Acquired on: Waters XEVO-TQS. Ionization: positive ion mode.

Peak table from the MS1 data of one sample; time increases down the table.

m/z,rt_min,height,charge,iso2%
111.976,3.12,1.3e6,-,-
195.484,3.12,1.3e6,-,-
157.829,3.14,2.1e6,-,-
159.110,3.14,2.1e6,-,-
98.334,3.14,2.1e6,-,-
295.250,3.14,1.7e6,-,-
131.957,3.14,1.6e6,-,-
103.714,3.14,1.6e6,-,-
83.604,3.14,1.4e6,-,-
121.262,3.14,1.4e6,-,-
176.656,3.14,1.3e6,-,-
179.346,3.14,1.3e6,-,-
114.217,3.14,1.1e6,-,-
172.814,3.14,1.0e6,-,-
97.950,3.16,2.6e6,-,-
132.917,3.16,2.5e6,-,-
196.252,3.16,2.3e6,-,-
121.134,3.16,1.6e6,-,-
87.959,3.16,1.1e6,-,-
178.706,3.16,8.9e5,-,-
137.016,3.17,2.9e6,-,-
96.797,3.17,1.9e6,-,-
82.964,3.17,1.8e6,-,-
178.770,3.17,1.8e6,-,-
141.947,3.17,1.6e6,-,-
131.572,3.17,1.4e6,-,-
174.223,3.17,1.2e6,-,-
96.605,3.17,1.2e6,-,-
85.077,3.17,1.1e6,-,-
141.883,3.19,1.9e6,-,-
132.085,3.19,1.8e6,-,-
124.976,3.19,1.8e6,-,-
90.713,3.19,1.7e6,-,-
57.282,3.19,1.7e6,-,-
57.538,3.19,1.6e6,-,-
123.759,3.19,1.5e6,-,-
69.194,3.19,1.4e6,-,-
179.090,3.19,1.2e6,-,-
154.435,3.21,2.1e6,-,-
137.272,3.21,2.0e6,-,-
110.054,3.21,1.4e6,-,-
84.693,3.21,1.3e6,-,-
219.498,3.21,1.1e6,-,-
111.271,3.22,4.3e6,-,-
104.162,3.22,2.0e6,-,-
95.324,3.22,1.9e6,-,-
109.094,3.22,1.7e6,-,-
84.821,3.22,1.4e6,-,-
96.733,3.22,1.1e6,-,-
82.708,3.22,1.0e6,-,-
155.011,3.24,4.2e6,-,-
136.888,3.24,3.0e6,-,-
154.179,3.24,1.6e6,-,-
104.226,3.24,1.5e6,-,-
205.153,3.24,1.4e6,-,-
195.740,3.26,2.3e6,-,-
195.612,3.26,2.1e6,-,-
88.087,3.26,1.4e6,-,-
140.922,3.26,1.3e6,-,-
110.246,3.26,1.1e6,-,-
111.015,3.28,4.5e6,-,-
84.309,3.28,2.5e6,-,-
196.316,3.28,2.2e6,-,-
83.220,3.28,1.8e6,-,-
109.286,3.28,1.6e6,-,-
158.405,3.28,1.5e6,-,-
83.028,3.29,2.7e6,-,-
111.399,3.29,2.2e6,-,-
218.665,3.29,1.6e6,-,-
124.079,3.29,1.5e6,-,-
85.205,3.29,1.5e6,-,-
176.785,3.29,1.5e6,-,-
134.902,3.29,1.4e6,-,-
132.149,3.31,2.4e6,-,-
176.977,3.31,2.1e6,-,-
91.161,3.31,2.0e6,-,-
158.213,3.31,1.8e6,-,-
112.296,3.31,1.4e6,-,-
159.302,3.31,1.4e6,-,-
140.730,3.31,1.2e6,-,-
136.632,3.33,3.6e6,-,-
95.196,3.33,2.2e6,-,-
131.893,3.33,2.1e6,-,-
131.764,3.33,2.0e6,-,-
58.499,3.33,2.0e6,-,-
142.075,3.33,1.8e6,-,-
152.578,3.33,1.7e6,-,-
131.700,3.33,1.7e6,-,-
104.034,3.33,1.6e6,-,-
103.842,3.33,1.5e6,-,-
69.066,3.33,1.5e6,-,-
123.887,3.33,1.4e6,-,-
88.151,3.33,1.3e6,-,-
120.749,3.33,9.8e5,-,-
295.186,3.34,1.9e6,-,-
165.065,3.34,1.8e6,-,-
294.738,3.34,1.3e6,-,-
108.966,3.34,1.3e6,-,-
158.854,3.34,1.1e6,-,-
155.075,3.36,4.3e6,-,-
60.740,3.36,1.6e6,-,-
55.616,3.36,1.6e6,-,-
135.095,3.36,1.3e6,-,-
96.989,3.38,2.8e6,-,-
157.701,3.38,2.3e6,-,-
175.376,3.38,1.6e6,-,-
160.967,3.38,1.5e6,-,-
132.597,3.38,1.5e6,-,-
174.735,3.38,1.3e6,-,-
73.934,3.38,1.3e6,-,-
125.296,3.38,1.1e6,-,-
156.100,3.38,9.1e5,-,-
84.181,3.39,2.4e6,-,-
148.607,3.39,2.4e6,-,-
176.849,3.39,2.4e6,-,-
132.789,3.39,2.3e6,-,-
160.903,3.39,1.9e6,-,-
104.098,3.39,1.7e6,-,-
97.822,3.39,1.6e6,-,-
135.735,3.39,1.6e6,-,-
132.661,3.39,1.6e6,-,-
177.361,3.39,1.4e6,-,-
160.775,3.39,1.4e6,-,-
153.090,3.41,3.2e6,-,-
218.729,3.41,2.1e6,-,-
178.834,3.41,2.0e6,-,-
179.282,3.41,1.9e6,-,-
123.823,3.41,1.7e6,-,-
109.030,3.41,1.7e6,-,-
179.090,3.41,1.7e6,-,-
158.341,3.41,1.7e6,-,-
60.420,3.41,1.4e6,-,-
82.836,3.41,1.4e6,-,-
141.755,3.41,1.1e6,-,-
116.587,3.43,3.1e6,-,-
133.173,3.43,2.4e6,-,-
56.513,3.43,2.4e6,-,-
177.425,3.43,1.8e6,-,-
110.054,3.43,1.7e6,-,-
83.092,3.43,1.5e6,-,-
155.395,3.43,1.5e6,-,-
103.778,3.43,1.4e6,-,-
141.627,3.43,1.2e6,-,-
84.885,3.43,1.1e6,-,-
159.174,3.43,1.1e6,-,-
99.359,3.44,3.2e6,-,-
136.696,3.44,2.6e6,-,-
175.055,3.44,2.2e6,-,-
178.898,3.44,2.0e6,-,-
136.824,3.44,2.0e6,-,-
280.459,3.44,1.9e6,-,-
97.053,3.44,1.8e6,-,-
176.913,3.44,1.8e6,-,-
83.156,3.44,1.8e6,-,-
197.021,3.44,1.7e6,-,-
82.900,3.44,1.3e6,-,-
80.914,3.44,1.3e6,-,-
178.962,3.44,1.1e6,-,-
154.499,3.46,2.7e6,-,-
148.543,3.46,2.3e6,-,-
133.237,3.46,2.0e6,-,-
97.182,3.46,1.6e6,-,-
148.799,3.48,2.7e6,-,-
124.912,3.48,1.8e6,-,-
124.848,3.48,1.7e6,-,-
82.772,3.48,1.7e6,-,-
153.474,3.48,1.7e6,-,-
57.538,3.48,1.6e6,-,-
158.597,3.48,1.5e6,-,-
295.122,3.48,1.5e6,-,-
95.388,3.48,1.3e6,-,-
110.118,3.48,1.2e6,-,-
181.075,3.49,3.4e6,-,-
125.232,3.49,2.2e6,-,-
108.966,3.49,2.1e6,-,-
98.270,3.49,1.8e6,-,-
295.058,3.49,1.5e6,-,-
80.978,3.49,1.4e6,-,-
97.310,3.49,1.2e6,-,-
180.499,3.49,1.1e6,-,-
141.819,3.49,1.1e6,-,-
109.222,3.49,1.0e6,-,-
139.577,3.51,4.9e6,-,-
158.277,3.51,1.8e6,-,-
83.924,3.51,1.8e6,-,-
158.982,3.51,1.7e6,-,-
159.238,3.51,1.6e6,-,-
96.861,3.51,1.6e6,-,-
142.139,3.51,1.6e6,-,-
154.435,3.51,1.5e6,-,-
124.976,3.51,1.3e6,-,-
131.957,3.53,2.1e6,-,-
104.162,3.53,1.9e6,-,-
294.930,3.53,1.8e6,-,-
197.085,3.53,1.6e6,-,-
136.568,3.53,1.5e6,-,-
131.764,3.53,1.5e6,-,-
179.154,3.53,1.5e6,-,-
90.969,3.53,1.4e6,-,-
113.641,3.53,1.4e6,-,-
111.911,3.53,1.3e6,-,-
71.628,3.53,1.1e6,-,-
117.099,3.54,5.1e6,-,-
154.691,3.54,3.5e6,-,-
158.149,3.54,2.3e6,-,-
195.740,3.54,2.3e6,-,-
160.903,3.54,1.6e6,-,-
96.733,3.54,1.6e6,-,-
164.681,3.54,1.5e6,-,-
56.321,3.54,1.4e6,-,-
161.223,3.54,1.3e6,-,-
133.301,3.54,1.3e6,-,-
70.283,3.56,2.3e6,-,-
158.341,3.56,1.9e6,-,-
199.006,3.56,1.5e6,-,-
84.757,3.56,1.2e6,-,-
158.085,3.58,2.3e6,-,-
90.841,3.58,2.1e6,-,-
131.636,3.58,1.9e6,-,-
176.656,3.58,1.8e6,-,-
69.002,3.58,1.6e6,-,-
161.159,3.58,1.5e6,-,-
219.498,3.58,1.4e6,-,-
174.351,3.58,1.2e6,-,-
96.669,3.58,1.1e6,-,-
117.227,3.59,5.1e6,-,-
153.410,3.59,2.5e6,-,-
94.940,3.59,2.2e6,-,-
83.156,3.59,1.8e6,-,-
174.671,3.59,1.8e6,-,-
219.434,3.59,1.6e6,-,-
96.029,3.59,1.5e6,-,-
90.777,3.59,1.1e6,-,-
157.957,3.61,3.5e6,-,-
117.483,3.61,3.3e6,-,-
131.700,3.61,1.9e6,-,-
94.748,3.61,1.5e6,-,-
113.833,3.61,1.2e6,-,-
196.380,3.61,1.2e6,-,-
132.213,3.63,2.3e6,-,-
165.001,3.63,1.9e6,-,-
177.041,3.63,1.9e6,-,-
123.951,3.63,1.5e6,-,-
121.134,3.63,1.5e6,-,-
131.572,3.63,1.4e6,-,-
68.810,3.63,1.4e6,-,-
178.962,3.63,1.2e6,-,-
69.642,3.64,2.8e6,-,-
84.245,3.64,2.6e6,-,-
157.701,3.64,2.1e6,-,-
158.405,3.64,2.0e6,-,-
219.369,3.64,2.0e6,-,-
84.885,3.64,1.9e6,-,-
85.269,3.64,9.7e5,-,-
136.760,3.66,2.6e6,-,-
58.499,3.66,2.2e6,-,-
177.233,3.66,2.1e6,-,-
155.395,3.66,2.1e6,-,-
90.905,3.66,1.2e6,-,-
140.794,3.66,1.2e6,-,-
112.232,3.66,1.0e6,-,-
117.035,3.68,4.4e6,-,-
133.045,3.68,2.0e6,-,-
179.026,3.68,1.8e6,-,-
97.182,3.68,1.8e6,-,-
153.538,3.68,1.2e6,-,-
195.868,3.69,3.3e6,-,-
181.395,3.69,2.7e6,-,-
98.078,3.69,2.5e6,-,-
104.354,3.69,2.1e6,-,-
97.886,3.69,1.8e6,-,-
94.876,3.69,1.7e6,-,-
82.644,3.69,1.5e6,-,-
123.183,3.69,1.5e6,-,-
179.090,3.69,1.4e6,-,-
109.862,3.69,1.2e6,-,-
132.725,3.71,2.4e6,-,-
125.168,3.71,2.2e6,-,-
174.863,3.71,1.8e6,-,-
110.118,3.71,1.8e6,-,-
295.250,3.71,1.7e6,-,-
71.884,3.71,1.6e6,-,-
151.873,3.71,1.5e6,-,-
174.799,3.71,1.5e6,-,-
173.134,3.71,1.5e6,-,-
139.513,3.73,4.3e6,-,-
82.964,3.73,2.7e6,-,-
195.676,3.73,2.1e6,-,-
97.950,3.73,2.0e6,-,-
57.282,3.73,1.7e6,-,-
97.246,3.73,1.7e6,-,-
88.023,3.73,1.5e6,-,-
72.204,3.73,1.5e6,-,-
125.360,3.73,1.4e6,-,-
154.307,3.73,1.1e6,-,-
56.449,3.73,1.1e6,-,-
181.011,3.74,3.2e6,-,-
139.449,3.74,2.9e6,-,-
176.785,3.74,2.2e6,-,-
157.765,3.74,2.1e6,-,-
157.637,3.74,2.0e6,-,-
68.938,3.74,1.9e6,-,-
83.860,3.74,1.7e6,-,-
97.822,3.74,1.6e6,-,-
174.223,3.74,1.6e6,-,-
82.836,3.74,1.5e6,-,-
177.425,3.74,1.4e6,-,-
144.124,3.74,1.2e6,-,-
104.098,3.76,2.9e6,-,-
154.435,3.76,2.4e6,-,-
132.917,3.76,2.0e6,-,-
137.080,3.76,1.9e6,-,-
103.714,3.76,1.7e6,-,-
84.821,3.76,1.6e6,-,-
140.474,3.76,1.2e6,-,-
56.705,3.78,2.7e6,-,-
132.981,3.78,2.4e6,-,-
131.893,3.78,2.1e6,-,-
295.122,3.78,2.0e6,-,-
95.196,3.78,1.9e6,-,-
132.085,3.78,1.6e6,-,-
280.459,3.78,1.5e6,-,-
176.721,3.78,1.4e6,-,-
108.901,3.78,1.3e6,-,-
108.773,3.78,1.1e6,-,-
180.563,3.79,3.5e6,-,-
103.906,3.79,1.9e6,-,-
80.914,3.79,1.9e6,-,-
81.171,3.79,1.2e6,-,-
96.797,3.79,1.1e6,-,-
74.062,3.79,9.8e5,-,-
154.883,3.81,4.3e6,-,-
56.769,3.81,3.6e6,-,-
181.139,3.81,3.5e6,-,-
95.068,3.81,2.4e6,-,-
294.994,3.81,2.2e6,-,-
83.732,3.81,1.8e6,-,-
70.347,3.81,1.8e6,-,-
219.434,3.81,1.8e6,-,-
131.957,3.81,1.6e6,-,-
141.050,3.81,1.4e6,-,-
132.277,3.81,1.3e6,-,-
175.248,3.81,1.3e6,-,-
180.947,3.83,3.9e6,-,-
295.186,3.83,2.0e6,-,-
295.058,3.83,2.0e6,-,-
94.684,3.83,1.7e6,-,-
80.978,3.83,1.6e6,-,-
160.839,3.83,1.5e6,-,-
72.076,3.83,1.3e6,-,-
171.085,3.83,1.2e6,-,-
177.169,3.84,2.6e6,-,-
133.237,3.86,3.0e6,-,-
111.399,3.86,2.6e6,-,-
136.568,3.86,2.2e6,-,-
96.925,3.86,2.1e6,-,-
179.218,3.86,2.1e6,-,-
85.141,3.86,1.5e6,-,-
175.376,3.86,1.5e6,-,-
71.756,3.86,1.3e6,-,-
99.871,3.86,1.3e6,-,-
91.161,3.86,1.3e6,-,-
180.819,3.88,3.6e6,-,-
158.021,3.88,2.4e6,-,-
98.142,3.88,2.3e6,-,-
109.222,3.88,2.0e6,-,-
91.290,3.88,1.4e6,-,-
173.775,3.88,1.1e6,-,-
57.025,3.89,3.4e6,-,-
140.410,3.89,2.9e6,-,-
97.886,3.89,2.0e6,-,-
82.708,3.89,1.5e6,-,-
72.140,3.89,1.4e6,-,-
82.772,3.89,1.4e6,-,-
133.301,3.89,1.4e6,-,-
109.030,3.89,1.4e6,-,-
143.036,3.89,1.3e6,-,-
142.075,3.89,1.2e6,-,-
84.757,3.89,9.7e5,-,-
280.203,3.91,4.0e6,-,-
161.031,3.91,2.1e6,-,-
124.976,3.91,1.7e6,-,-
96.989,3.91,1.6e6,-,-
81.042,3.91,1.2e6,-,-
88.151,3.91,1.1e6,-,-
132.021,3.93,2.4e6,-,-
161.159,3.93,1.9e6,-,-
111.719,3.93,1.2e6,-,-
70.347,3.93,1.2e6,-,-
117.163,3.94,3.8e6,-,-
98.206,3.94,1.9e6,-,-
149.440,3.94,1.5e6,-,-
57.538,3.94,1.5e6,-,-
136.055,3.94,1.4e6,-,-
91.097,3.94,1.4e6,-,-
68.874,3.94,1.3e6,-,-
142.972,3.94,1.2e6,-,-
236.019,3.94,1.2e6,-,-
144.957,3.94,1.1e6,-,-
155.139,3.96,3.6e6,-,-
